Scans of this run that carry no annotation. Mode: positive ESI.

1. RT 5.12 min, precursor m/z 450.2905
idx	Ion m/z	I(rel)
1	70.0156	6
2	81.0702	8
3	85.0287	8
4	90.9767	19
5	91.9931	5
6	93.1311	6
7	153.8087	7
8	156.8322	7
9	206.8398	6
10	380.3864	6
11	402.2393	9
12	421.2718	8
13	450.2908	100

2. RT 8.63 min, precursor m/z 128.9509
idx	Ion m/z	I(rel)
1	55.9350	7
2	77.9990	15
3	84.0810	4
4	86.0066	6
5	87.0042	100
6	88.9527	5
7	96.0094	9
8	100.0245	3
9	105.0034	4
10	107.9505	5
11	111.9685	5
12	113.9639	78
13	128.9509	13

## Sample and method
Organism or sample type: Mus musculus
Instrument: Q Exactive
This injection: method: C18 positive mode DDA Q Exactive; material: serum
Study: Maternal Infant Mouse Antibiotics
